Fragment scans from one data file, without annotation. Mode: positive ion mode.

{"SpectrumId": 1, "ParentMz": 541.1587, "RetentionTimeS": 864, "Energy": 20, "mz": [72.8747, 74.0568, 87.9659, 188.8425, 269.1309, 276.0116, 289.9607, 307.0466, 351.0733, 411.8490, 439.1247, 483.1525, 541.1584], "intensity": [13, 20, 20, 12, 20, 19, 21, 22, 26, 11, 37, 28, 999]}

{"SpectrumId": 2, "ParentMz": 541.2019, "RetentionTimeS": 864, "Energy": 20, "mz": [52.9483, 63.8892, 86.0039, 166.8401, 190.8896, 221.0033, 247.0470, 285.1852, 303.1969, 308.8746, 314.3639, 329.2110, 365.1699, 365.1964, 492.0619, 498.7102, 541.2026], "intensity": [25, 26, 24, 26, 25, 176, 26, 77, 31, 27, 25, 33, 741, 32, 25, 29, 999]}

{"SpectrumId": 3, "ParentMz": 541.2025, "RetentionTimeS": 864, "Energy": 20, "mz": [99.0841, 127.0108, 178.2266, 221.0034, 232.7493, 249.8343, 285.1849, 300.0505, 332.8532, 365.1704, 473.7147, 505.9895, 541.2028], "intensity": [33, 36, 95, 132, 35, 28, 74, 35, 31, 885, 35, 21, 999]}

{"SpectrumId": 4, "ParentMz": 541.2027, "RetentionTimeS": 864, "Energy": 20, "mz": [114.9745, 155.0040, 221.0037, 225.1467, 285.1853, 302.2121, 318.7325, 320.8775, 365.0648, 365.1705, 412.9175, 414.9878, 453.8205, 541.2032], "intensity": [32, 25, 200, 22, 84, 43, 34, 38, 36, 851, 39, 40, 37, 999]}

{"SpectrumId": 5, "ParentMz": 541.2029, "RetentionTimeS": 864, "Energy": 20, "mz": [140.8844, 149.8162, 165.9860, 178.2293, 180.0910, 221.0040, 238.8231, 254.8300, 308.3410, 365.1704, 365.1938, 473.1004, 484.8193, 501.0589, 541.2031], "intensity": [35, 59, 37, 96, 71, 156, 74, 59, 61, 795, 67, 62, 67, 43, 999]}

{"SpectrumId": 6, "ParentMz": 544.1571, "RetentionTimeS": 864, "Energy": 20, "mz": [54.9615, 104.0168, 158.8828, 237.8359, 252.1830, 312.0509, 320.7890, 321.0112, 428.9857, 542.0297, 544.1572], "intensity": [9, 11, 17, 17, 15, 16, 14, 15, 17, 16, 999]}

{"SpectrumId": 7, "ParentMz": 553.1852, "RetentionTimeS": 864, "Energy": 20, "mz": [61.9733, 69.9454, 205.9699, 206.9215, 224.0511, 238.9396, 283.1185, 292.3220, 293.2373, 326.4027, 362.8404, 377.0840, 383.7202, 415.0893, 416.0334, 432.0925, 457.3802, 553.1846], "intensity": [13, 15, 20, 14, 24, 22, 21, 20, 23, 20, 28, 26, 12, 24, 23, 22, 16, 999]}

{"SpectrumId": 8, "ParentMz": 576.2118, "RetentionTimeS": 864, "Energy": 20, "mz": [131.1074, 135.0243, 140.9246, 214.9871, 232.9970, 261.7836, 306.1743, 336.0884, 422.3185, 437.1845, 447.1709, 461.3381, 465.1802, 475.1648, 482.9047, 493.1747, 511.1861, 535.1862, 553.1958, 571.2058, 574.4734], "intensity": [23, 29, 40, 54, 151, 40, 36, 38, 41, 98, 154, 39, 141, 318, 45, 999, 117, 289, 369, 46, 44]}

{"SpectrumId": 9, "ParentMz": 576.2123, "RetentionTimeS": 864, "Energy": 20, "mz": [214.9864, 218.1854, 232.9970, 239.2076, 244.0129, 312.0520, 396.9925, 437.1844, 447.1690, 451.7771, 455.1963, 465.1796, 475.1638, 493.0059, 493.1748, 507.1936, 511.1852, 535.1854, 535.2851, 547.9083, 553.1945, 571.2078], "intensity": [83, 53, 153, 51, 44, 50, 46, 139, 195, 37, 61, 113, 252, 45, 999, 70, 133, 288, 49, 52, 352, 62]}

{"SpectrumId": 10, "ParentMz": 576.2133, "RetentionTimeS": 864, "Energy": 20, "mz": [111.0091, 177.9555, 232.9976, 339.1758, 437.1842, 447.1736, 448.9161, 455.1967, 465.1801, 475.1665, 479.5147, 493.1763, 511.1875, 515.0291, 519.1491, 523.3708, 535.1854, 553.1957, 571.2103], "intensity": [49, 56, 134, 63, 140, 80, 58, 78, 134, 58, 65, 999, 196, 61, 56, 63, 330, 539, 85]}

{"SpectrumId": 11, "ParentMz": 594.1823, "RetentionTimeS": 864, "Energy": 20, "mz": [186.0078, 214.0018, 232.0132, 274.0238, 285.1851, 292.0334, 349.1316, 359.1148, 373.0962, 375.1105, 377.1255, 419.1346, 435.1312, 437.1481, 449.1460, 465.1433, 473.1523, 551.1415, 553.1085, 553.1582, 553.2040, 571.1680], "intensity": [65, 81, 174, 361, 50, 80, 96, 106, 58, 99, 68, 51, 76, 207, 89, 94, 55, 130, 57, 999, 63, 211]}

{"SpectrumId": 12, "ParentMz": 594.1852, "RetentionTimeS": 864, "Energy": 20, "mz": [214.0025, 232.0135, 246.0282, 273.9872, 274.0236, 285.1853, 292.0344, 349.1309, 359.1143, 365.0219, 373.0929, 375.1109, 393.1198, 435.1323, 437.1484, 447.1313, 449.1477, 523.0901, 535.1474, 551.1426, 553.1585, 571.1670], "intensity": [60, 142, 46, 49, 347, 51, 77, 91, 57, 47, 57, 70, 48, 145, 185, 50, 71, 46, 65, 138, 999, 241]}

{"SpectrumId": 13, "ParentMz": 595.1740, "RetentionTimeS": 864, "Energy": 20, "mz": [187.0027, 205.0136, 214.9867, 214.9979, 219.0286, 233.0083, 247.0242, 274.0244, 274.9842, 275.0192, 293.0304, 360.1154, 376.1155, 419.1585, 438.1471, 450.1468, 494.1357, 536.1489, 552.1484, 554.1577, 572.1697, 577.8292], "intensity": [118, 63, 32, 213, 43, 428, 95, 37, 41, 999, 211, 35, 36, 247, 119, 51, 29, 46, 39, 735, 45, 31]}

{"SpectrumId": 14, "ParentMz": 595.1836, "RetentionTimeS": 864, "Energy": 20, "mz": [114.0149, 173.1020, 187.0033, 191.2178, 214.9987, 233.0088, 274.9847, 275.0192, 293.0298, 323.9190, 338.2324, 358.7113, 360.1190, 390.0638, 419.1596, 438.1457, 466.1413, 496.7359, 522.3810, 536.1500, 554.1573, 572.1698], "intensity": [68, 63, 78, 65, 70, 150, 114, 360, 92, 57, 70, 69, 68, 66, 250, 95, 77, 58, 73, 87, 999, 108]}

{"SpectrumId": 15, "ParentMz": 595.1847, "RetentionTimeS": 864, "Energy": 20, "mz": [101.1067, 121.0939, 180.0388, 187.0028, 205.0141, 214.9983, 231.1192, 233.0087, 275.0191, 293.0300, 332.7074, 360.4417, 366.9884, 378.1237, 419.1587, 427.9578, 438.0493, 438.1462, 473.8103, 554.1572, 572.1708, 595.1887], "intensity": [65, 53, 54, 127, 105, 185, 63, 345, 822, 194, 53, 53, 54, 54, 999, 54, 58, 97, 50, 536, 58, 80]}

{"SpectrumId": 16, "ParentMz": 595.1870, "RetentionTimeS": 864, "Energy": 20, "mz": [92.8740, 187.0031, 214.9978, 233.0083, 245.0713, 247.0239, 274.0229, 274.9836, 275.0190, 293.0297, 360.1155, 419.1584, 438.1479, 448.1319, 450.1463, 466.1428, 518.1365, 536.1444, 542.6930, 554.1580, 572.1718, 586.8680], "intensity": [31, 38, 69, 124, 31, 43, 40, 103, 317, 34, 70, 51, 168, 34, 48, 49, 38, 64, 35, 999, 85, 33]}

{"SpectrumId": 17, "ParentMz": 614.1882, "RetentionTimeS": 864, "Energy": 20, "mz": [78.0927, 125.1192, 165.0766, 174.2083, 177.9781, 181.1003, 195.9889, 205.9734, 207.9889, 223.9846, 265.9946, 275.9791, 292.9919, 293.9896, 311.0033, 312.0001, 366.8531, 373.3947, 468.3856, 505.7777, 533.9309, 554.1578], "intensity": [35, 34, 35, 36, 53, 40, 34, 117, 105, 39, 90, 69, 268, 999, 44, 322, 34, 34, 34, 34, 44, 80]}

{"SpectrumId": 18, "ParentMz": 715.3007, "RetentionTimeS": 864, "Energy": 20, "mz": [539.2676, 715.2999], "intensity": [999, 186]}

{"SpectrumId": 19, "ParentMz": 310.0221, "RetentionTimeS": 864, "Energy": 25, "mz": [137.0598, 168.9796, 182.9954, 197.0110, 211.0279, 222.9901, 225.0061, 225.0434, 230.9783, 241.0006, 243.0170, 245.0950, 250.9854, 263.8727, 268.9222, 268.9957, 269.0331, 286.9324, 287.0067, 287.0443, 287.1047, 305.0165], "intensity": [79, 195, 83, 85, 129, 165, 999, 98, 74, 215, 413, 90, 73, 80, 142, 873, 270, 123, 437, 87, 103, 140]}

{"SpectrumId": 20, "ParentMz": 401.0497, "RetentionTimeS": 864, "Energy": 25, "mz": [172.9864, 176.9810, 182.0113, 187.9856, 188.9811, 189.1277, 190.9964, 194.9917, 200.0220, 204.9646, 204.9758, 206.9917, 207.1385, 222.9864, 225.1106, 225.1488, 243.0537, 249.9869, 250.9702, 285.0640, 292.9924, 313.0961], "intensity": [272, 461, 477, 94, 236, 84, 76, 119, 172, 80, 535, 116, 114, 72, 999, 151, 263, 90, 77, 61, 261, 73]}

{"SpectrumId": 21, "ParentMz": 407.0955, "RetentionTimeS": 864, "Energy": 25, "mz": [59.9021, 168.1020, 181.0110, 185.1079, 199.0217, 213.1027, 231.0634, 231.1007, 231.1135, 236.0281, 287.0606, 361.1177, 379.1285, 407.0957], "intensity": [40, 56, 124, 54, 513, 999, 786, 300, 367, 47, 52, 60, 104, 120]}

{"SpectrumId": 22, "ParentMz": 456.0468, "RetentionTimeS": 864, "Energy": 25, "mz": [55.0833, 84.9624, 169.9881, 178.2276, 203.9969, 236.0247, 251.9681, 252.0197, 280.0137, 280.1194, 281.0231, 295.9840, 298.0252, 316.0365, 336.0407, 340.0363, 352.0375, 354.0156, 368.0312, 380.0300, 410.0407, 433.7283], "intensity": [48, 50, 49, 73, 50, 162, 50, 130, 254, 61, 170, 49, 502, 77, 57, 999, 141, 65, 340, 95, 65, 53]}

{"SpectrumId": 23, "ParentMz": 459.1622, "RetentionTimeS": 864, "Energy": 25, "mz": [61.0399, 134.9784, 137.0602, 152.9157, 163.0758, 175.9583, 179.0373, 185.9696, 205.0867, 223.0971, 243.7947, 265.0340, 283.0866, 301.0598, 358.6558, 409.3330], "intensity": [179, 25, 28, 25, 104, 23, 26, 23, 106, 999, 22, 23, 21, 35, 26, 21]}

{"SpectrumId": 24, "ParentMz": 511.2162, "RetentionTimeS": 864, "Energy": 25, "mz": [82.9079, 83.0036, 87.9705, 109.9346, 117.0305, 138.8453, 148.0992, 168.1216, 198.9417, 215.1798, 226.0930, 228.9675, 230.1749, 278.8991, 278.9160, 310.7656, 379.6916, 386.7359, 446.7748, 457.1706, 505.8587, 511.2137], "intensity": [46, 48, 55, 49, 43, 44, 44, 45, 45, 47, 41, 43, 47, 46, 50, 51, 46, 50, 45, 46, 45, 999]}

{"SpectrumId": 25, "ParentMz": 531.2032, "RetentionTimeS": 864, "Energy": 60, "mz": [107.0079, 131.0078, 151.0341, 193.0448, 195.0603, 213.0582, 225.0555, 228.8053, 234.8412, 239.0867, 243.1208, 265.1017, 283.1124, 317.1576, 342.9673, 371.1640, 375.9725, 405.2099, 418.5005, 433.2037, 455.1869, 473.1968], "intensity": [38, 37, 82, 64, 92, 33, 39, 35, 35, 101, 49, 58, 91, 36, 32, 41, 39, 61, 36, 56, 46, 999]}

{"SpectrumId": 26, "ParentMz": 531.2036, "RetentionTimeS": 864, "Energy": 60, "mz": [53.0277, 56.9648, 59.0686, 151.0345, 157.1764, 195.0602, 239.0863, 245.7243, 264.1237, 283.1131, 331.0056, 342.2694, 371.4587, 387.9256, 405.2083, 409.7833, 418.4652, 433.2054, 468.0364, 473.1967, 479.5460, 522.6206], "intensity": [30, 47, 44, 64, 56, 102, 118, 45, 59, 70, 48, 44, 54, 54, 62, 45, 51, 59, 44, 999, 48, 51]}

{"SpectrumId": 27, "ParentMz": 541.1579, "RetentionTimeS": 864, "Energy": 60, "mz": [102.9796, 116.9635, 130.9790, 132.9583, 134.9739, 148.9895, 160.9895, 175.0055, 179.0003, 193.0155, 205.0159, 219.0312, 249.0426, 263.0574, 271.7072, 275.0578, 293.0678, 307.0839, 337.0949, 381.1206, 414.3743, 425.1465], "intensity": [67, 388, 131, 89, 95, 123, 206, 77, 396, 248, 999, 221, 543, 192, 70, 135, 347, 118, 194, 183, 67, 130]}

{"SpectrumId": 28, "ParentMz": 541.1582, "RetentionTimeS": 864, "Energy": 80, "mz": [72.9371, 90.9477, 103.9555, 116.9635, 117.9709, 118.9792, 130.9789, 132.9583, 134.9741, 146.9734, 148.9893, 150.9688, 158.9741, 160.9895, 176.9847, 179.0002, 193.0155, 203.0001, 205.0159, 219.0308, 249.0418, 293.0680], "intensity": [143, 159, 64, 999, 77, 62, 154, 365, 502, 63, 141, 66, 108, 220, 135, 488, 110, 100, 537, 70, 210, 67]}

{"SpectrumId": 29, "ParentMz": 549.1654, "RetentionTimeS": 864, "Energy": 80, "mz": [56.9648, 63.9423, 80.9450, 98.9557, 103.0389, 116.9663, 130.9819, 139.9817, 140.9662, 142.9819, 154.9627, 154.9819, 156.9976, 160.9928, 168.9977, 172.9732, 187.0079, 198.9889, 199.9927, 211.0262, 213.0234, 508.2626], "intensity": [61, 39, 93, 134, 52, 999, 230, 47, 32, 813, 91, 69, 365, 48, 204, 66, 257, 91, 35, 32, 70, 31]}

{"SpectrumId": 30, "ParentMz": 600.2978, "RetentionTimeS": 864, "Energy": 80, "mz": [56.9647, 86.0713, 114.0663, 157.8164, 158.1098, 178.2237, 227.9892, 238.7801, 257.9594, 270.1516, 298.0223, 316.2551, 379.2925, 456.8909, 524.2955], "intensity": [56, 47, 999, 42, 29, 56, 36, 22, 25, 22, 35, 35, 39, 36, 35]}

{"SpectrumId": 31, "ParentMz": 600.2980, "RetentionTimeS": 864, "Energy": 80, "mz": [86.0711, 114.0664, 162.8837, 164.0401, 178.2265, 183.9440, 210.1217, 230.1658, 283.2317, 294.6758, 325.0755, 421.4642, 440.9937], "intensity": [36, 999, 22, 33, 128, 34, 35, 35, 34, 29, 35, 33, 31]}

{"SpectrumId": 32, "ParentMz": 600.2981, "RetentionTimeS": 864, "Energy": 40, "mz": [114.0664, 184.1186, 195.8252, 196.0285, 327.7666, 368.6779, 443.0772, 487.1059], "intensity": [999, 24, 20, 20, 22, 23, 22, 21]}

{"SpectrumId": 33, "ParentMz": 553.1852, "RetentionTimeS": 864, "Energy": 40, "mz": [54.9187, 83.0967, 101.8994, 142.1072, 179.9384, 213.2224, 275.0481, 279.0813, 295.0421, 360.7532, 374.8414, 385.3061, 407.1274, 451.1536, 455.1893, 553.1844], "intensity": [19, 20, 21, 37, 21, 37, 58, 52, 35, 33, 40, 34, 68, 57, 44, 999]}

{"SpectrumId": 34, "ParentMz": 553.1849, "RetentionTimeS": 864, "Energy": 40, "mz": [57.9167, 145.8795, 160.0861, 239.0860, 242.1192, 255.0320, 275.0478, 279.0817, 296.8891, 309.3783, 407.1253, 536.0181, 553.1843], "intensity": [30, 17, 26, 32, 33, 31, 36, 51, 31, 29, 34, 33, 999]}

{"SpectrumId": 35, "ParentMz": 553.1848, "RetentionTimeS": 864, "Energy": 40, "mz": [56.0191, 71.9330, 121.0288, 187.1776, 243.0535, 257.9406, 258.1360, 330.2141, 417.8584, 451.1534, 500.9497, 527.0031, 538.1402, 538.5424, 553.1841], "intensity": [31, 31, 50, 53, 53, 51, 54, 51, 55, 49, 33, 58, 52, 53, 999]}

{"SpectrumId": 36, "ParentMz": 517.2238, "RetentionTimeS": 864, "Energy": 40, "mz": [56.0540, 58.9969, 86.8676, 137.0601, 151.1661, 188.0706, 223.8550, 242.7232, 244.8543, 254.9384, 267.7123, 341.1545, 355.9870, 517.2239], "intensity": [26, 14, 25, 124, 13, 37, 14, 26, 25, 24, 23, 23, 28, 999]}

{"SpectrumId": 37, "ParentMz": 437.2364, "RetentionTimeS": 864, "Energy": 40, "mz": [95.9420, 96.0539, 125.0338, 161.8741, 222.9989, 269.0335, 302.1886, 312.6624, 312.7608, 372.8296, 399.9114, 437.2366], "intensity": [12, 21, 22, 15, 21, 23, 23, 22, 24, 22, 23, 999]}

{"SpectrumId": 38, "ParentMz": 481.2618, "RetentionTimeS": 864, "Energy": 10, "mz": [481.1690, 481.2616], "intensity": [169, 999]}

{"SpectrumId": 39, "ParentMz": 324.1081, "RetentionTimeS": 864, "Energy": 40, "mz": [148.0761, 160.0760, 172.0760, 236.0947, 237.1028, 239.0956, 251.1184, 252.1262, 279.1134, 296.1762], "intensity": [133, 34, 22, 21, 21, 26, 999, 550, 399, 23]}

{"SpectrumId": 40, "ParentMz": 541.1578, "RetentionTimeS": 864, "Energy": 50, "mz": [116.9635, 148.9894, 160.9895, 175.0052, 179.0000, 193.0159, 205.0158, 219.0316, 231.0314, 249.0420, 263.0579, 275.0576, 293.0683, 307.0839, 319.0843, 337.0944, 351.1102, 381.1202, 395.1355, 425.1470, 439.1628, 483.1523], "intensity": [127, 113, 180, 117, 308, 316, 781, 367, 103, 999, 213, 239, 424, 192, 99, 305, 180, 376, 171, 480, 95, 91]}

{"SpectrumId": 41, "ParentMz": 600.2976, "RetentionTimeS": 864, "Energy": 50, "mz": [114.0663], "intensity": [999]}

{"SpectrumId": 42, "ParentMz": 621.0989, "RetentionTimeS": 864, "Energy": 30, "mz": [60.8888, 85.0287, 98.8608, 107.8837, 120.1310, 149.0198, 221.1587, 228.8261, 241.7465, 303.7519, 331.3569, 334.3257, 350.7284, 425.9711, 471.2821, 505.1362, 535.7178, 553.1849, 557.2589, 557.8398, 563.1401], "intensity": [35, 24, 37, 48, 46, 25, 45, 25, 26, 47, 46, 39, 39, 44, 44, 45, 40, 227, 46, 44, 999]}

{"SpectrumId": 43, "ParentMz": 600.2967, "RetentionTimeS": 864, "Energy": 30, "mz": [114.0664], "intensity": [999]}

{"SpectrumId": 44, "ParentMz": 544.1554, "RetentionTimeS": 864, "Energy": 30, "mz": [140.0724, 222.0291, 224.1955, 224.2762, 252.0401, 266.0206, 266.0569, 278.0547, 296.0667, 310.0467, 336.0615, 348.8203, 354.0713, 380.0874, 398.1007, 398.1344, 431.6772, 442.1244, 442.1617, 486.1509, 500.1667, 544.1575], "intensity": [48, 85, 50, 45, 73, 64, 70, 57, 99, 141, 61, 49, 114, 49, 63, 63, 51, 160, 83, 296, 94, 999]}

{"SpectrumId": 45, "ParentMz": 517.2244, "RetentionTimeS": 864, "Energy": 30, "mz": [114.9299, 123.8517, 137.0598, 149.0463, 156.1071, 178.2292, 275.0644, 312.0314, 323.0952, 324.1712, 341.1515, 341.1740, 342.1801, 343.1048, 363.2415, 397.8579, 517.2238], "intensity": [15, 9, 28, 18, 17, 21, 18, 15, 17, 34, 17, 21, 16, 15, 19, 16, 999]}

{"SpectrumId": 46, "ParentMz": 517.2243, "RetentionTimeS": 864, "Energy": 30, "mz": [58.9096, 101.9875, 114.0665, 137.0598, 155.9194, 157.0568, 170.1551, 172.0763, 188.0709, 295.2363, 315.9172, 341.0357, 341.1018, 341.1761, 344.6699, 360.0656, 369.1326, 382.1764, 438.4985, 517.2239], "intensity": [26, 16, 31, 68, 25, 29, 32, 28, 50, 29, 32, 35, 30, 52, 26, 29, 27, 27, 24, 999]}

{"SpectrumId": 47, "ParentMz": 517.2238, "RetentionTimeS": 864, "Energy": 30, "mz": [75.0998, 78.9536, 93.1122, 102.1225, 115.0469, 260.8029, 276.8454, 373.0076, 406.6967, 464.8430, 517.2239], "intensity": [27, 15, 16, 15, 14, 15, 26, 28, 27, 26, 999]}

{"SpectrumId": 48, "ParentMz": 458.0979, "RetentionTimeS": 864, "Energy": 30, "mz": [101.0419, 153.0665, 161.0456, 171.0300, 189.0404, 195.0771, 196.0801, 197.0816, 212.1366, 274.2519, 282.1126, 337.0779, 365.1987, 370.7093, 431.3065], "intensity": [27, 20, 203, 30, 999, 102, 105, 40, 27, 23, 48, 100, 26, 21, 23]}

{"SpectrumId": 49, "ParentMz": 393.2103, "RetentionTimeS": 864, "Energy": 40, "mz": [100.0759, 393.2100], "intensity": [9, 999]}

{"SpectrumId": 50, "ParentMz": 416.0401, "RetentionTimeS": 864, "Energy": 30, "mz": [89.0577, 130.0632, 133.0842, 135.0423, 157.9644, 196.0168, 214.0273, 239.1071, 239.1245, 240.0066, 241.0149, 250.0274, 254.0223, 258.0174, 259.0254, 266.0220, 276.0281, 282.0177, 294.0729, 300.0282, 312.0281, 356.0734], "intensity": [999, 199, 387, 145, 160, 506, 603, 168, 313, 178, 174, 202, 333, 438, 570, 178, 224, 900, 161, 791, 496, 239]}

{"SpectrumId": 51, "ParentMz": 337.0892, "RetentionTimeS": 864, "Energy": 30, "mz": [148.9899, 161.0562, 167.0005, 168.0038, 169.0161, 181.0095, 185.0112, 186.0145, 187.0269, 199.0202, 203.0218, 220.9049, 230.9627, 231.9663, 238.9155, 248.9734, 249.9767, 250.9684, 266.9841, 267.9874, 268.9787, 271.9894], "intensity": [37, 79, 174, 33, 27, 35, 484, 85, 36, 108, 70, 49, 201, 48, 34, 999, 259, 102, 664, 175, 70, 42]}

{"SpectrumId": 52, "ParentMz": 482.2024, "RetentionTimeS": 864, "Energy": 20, "mz": [203.0704, 306.1701, 379.1024, 482.2029], "intensity": [999, 77, 80, 34]}

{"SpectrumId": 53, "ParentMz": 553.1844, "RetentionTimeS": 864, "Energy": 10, "mz": [553.1845], "intensity": [999]}

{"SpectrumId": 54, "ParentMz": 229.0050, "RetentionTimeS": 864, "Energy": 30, "mz": [84.9597, 95.0855, 115.9822, 140.9775, 147.1168, 151.0389, 158.9881, 159.9882, 168.9723, 182.9990, 183.0805, 183.1169, 186.9831, 200.9189, 201.0099, 201.0912, 211.0756], "intensity": [21, 28, 46, 44, 22, 26, 999, 20, 77, 74, 31, 26, 71, 42, 103, 29, 28]}

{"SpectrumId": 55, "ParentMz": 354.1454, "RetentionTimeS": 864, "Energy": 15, "mz": [178.0862, 269.0951, 287.1055, 308.9001, 331.9164, 354.1451], "intensity": [9, 10, 7, 10, 9, 999]}

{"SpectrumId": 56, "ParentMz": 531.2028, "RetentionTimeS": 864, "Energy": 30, "mz": [103.0385, 233.0597, 473.1969, 531.2024], "intensity": [43, 8, 90, 999]}

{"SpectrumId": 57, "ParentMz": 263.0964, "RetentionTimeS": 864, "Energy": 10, "mz": [181.0622, 203.0753, 212.0806, 225.0885, 234.0938, 240.0937, 263.0965], "intensity": [7, 24, 35, 37, 34, 40, 999]}

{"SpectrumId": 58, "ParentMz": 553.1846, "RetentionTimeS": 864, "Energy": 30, "mz": [553.1844], "intensity": [999]}

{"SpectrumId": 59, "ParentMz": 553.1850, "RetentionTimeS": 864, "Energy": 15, "mz": [553.1848], "intensity": [999]}

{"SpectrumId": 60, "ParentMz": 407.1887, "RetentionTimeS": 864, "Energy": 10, "mz": [231.0629, 231.1001, 407.1886], "intensity": [13, 8, 999]}

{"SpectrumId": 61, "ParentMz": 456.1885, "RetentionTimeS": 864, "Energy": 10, "mz": [195.0767, 353.1613, 381.1560, 456.1881], "intensity": [464, 129, 924, 999]}

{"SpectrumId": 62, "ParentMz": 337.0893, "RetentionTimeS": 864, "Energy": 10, "mz": [161.0567, 181.0102, 199.0209, 230.9632, 248.9736, 253.9791, 254.9826, 255.9747, 266.9845, 271.9898, 272.9931, 273.9848, 290.0001, 291.0037, 291.9955, 295.0059, 295.9293, 297.0420, 297.0770, 314.0446, 332.9264, 337.0895], "intensity": [94, 12, 153, 12, 26, 69, 33, 9, 9, 199, 88, 30, 93, 41, 11, 9, 6, 24, 6, 14, 7, 999]}

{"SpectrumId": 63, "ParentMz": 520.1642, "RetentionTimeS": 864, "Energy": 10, "mz": [154.0687, 191.0704, 344.1301, 410.1447, 520.1636], "intensity": [456, 38, 23, 673, 999]}

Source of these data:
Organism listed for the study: Homo sapiens
Data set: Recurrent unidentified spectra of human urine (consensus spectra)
